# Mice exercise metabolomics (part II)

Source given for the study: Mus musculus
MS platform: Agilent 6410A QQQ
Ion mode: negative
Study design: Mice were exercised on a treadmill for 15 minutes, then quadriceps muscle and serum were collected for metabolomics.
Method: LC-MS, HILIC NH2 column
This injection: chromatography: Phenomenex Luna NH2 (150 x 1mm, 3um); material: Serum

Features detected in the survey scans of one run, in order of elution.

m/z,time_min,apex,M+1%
241.221,0.13,1.0e3,-
327.019,0.16,8.3e2,-
251.036,0.19,7.5e2,-
115.079,0.29,1.7e3,-
275.108,0.29,8.0e2,-
250.041,0.33,1.1e3,-
356.991,0.33,7.2e2,-
234.003,0.34,9.0e2,-
314.907,0.36,8.7e2,-
415.178,0.36,7.1e2,-
129.092,0.38,9.9e2,-
225.082,0.38,9.6e2,-
326.033,0.39,1.2e3,-
347.091,0.39,8.9e2,-
286.107,0.39,7.4e2,-
332.915,0.39,7.3e2,-
287.915,0.41,1.1e3,-
265.150,0.43,7.4e2,-
214.915,0.43,7.2e2,-
177.043,0.44,1.7e3,-
235.183,0.44,1.2e3,-
241.221,0.44,8.9e2,-
286.103,0.44,7.8e2,-
162.841,0.46,9.8e2,-
195.041,0.48,8.2e2,-
276.055,0.51,7.7e2,-
312.910,0.53,1.9e3,-
173.959,0.53,8.9e2,-
235.184,0.54,1.2e3,-
316.064,0.56,9.2e2,-
286.106,0.56,7.5e2,-
274.054,0.58,1.8e3,-
388.133,0.58,8.6e2,-
180.993,0.59,8.9e2,-
262.065,0.59,8.6e2,-
234.003,0.59,8.3e2,-
250.045,0.61,1.0e3,-
327.026,0.63,7.5e2,-
312.911,0.64,2.0e3,-
327.018,0.64,8.8e2,-
345.092,0.66,1.4e3,-
241.219,0.66,7.6e2,-
209.938,0.69,1.3e3,-
177.044,0.71,1.6e3,-
199.172,0.71,1.2e3,-
330.086,0.71,9.9e2,-
649.077,0.71,7.2e2,-
195.813,0.73,1.7e3,-
198.956,0.76,7.1e2,-
417.082,0.79,2.3e3,28
181.001,0.79,9.9e2,-
129.100,0.79,8.9e2,-
136.902,0.79,8.9e2,-
263.065,0.83,2.0e3,-
134.905,0.83,2.0e3,-
197.818,0.83,1.4e3,-
173.967,0.83,7.7e2,-
119.030,0.84,2.0e3,-
339.045,0.84,1.6e3,-
330.930,0.84,1.3e3,-
314.913,0.84,1.2e3,-
250.991,0.84,8.9e2,-
316.073,0.84,8.3e2,-
330.921,0.89,1.7e3,29
331.103,0.89,8.6e2,-
265.150,0.89,7.8e2,-
209.936,0.91,1.3e3,-
705.994,0.91,7.7e2,-
288.911,0.93,2.1e3,-
326.034,0.93,1.2e3,-
233.928,0.93,1.1e3,-
136.938,0.93,9.7e2,-
365.033,0.93,8.2e2,-
230.986,0.94,1.1e3,-
271.160,0.94,7.6e2,-
250.982,0.96,1.1e3,-
173.960,0.96,7.6e2,-
345.093,0.98,1.5e3,-
329.093,0.98,1.2e3,-
194.908,0.99,1.6e3,-
230.989,0.99,9.0e2,-
162.842,0.99,8.9e2,-
234.004,0.99,8.5e2,-
234.925,1.01,1.2e3,-
143.109,1.03,2.0e3,-
199.173,1.03,1.2e3,-
336.901,1.03,1.2e3,-
257.925,1.03,7.3e2,-
329.098,1.04,1.1e3,-
316.066,1.04,1.0e3,-
327.024,1.04,8.9e2,-
171.140,1.06,2.1e3,-
195.039,1.06,7.8e2,-
235.186,1.08,1.3e3,-
180.992,1.08,9.8e2,-
225.082,1.09,1.1e3,-
250.042,1.09,1.0e3,-
364.891,1.09,8.5e2,-
276.052,1.09,7.6e2,-
339.037,1.11,1.4e3,-
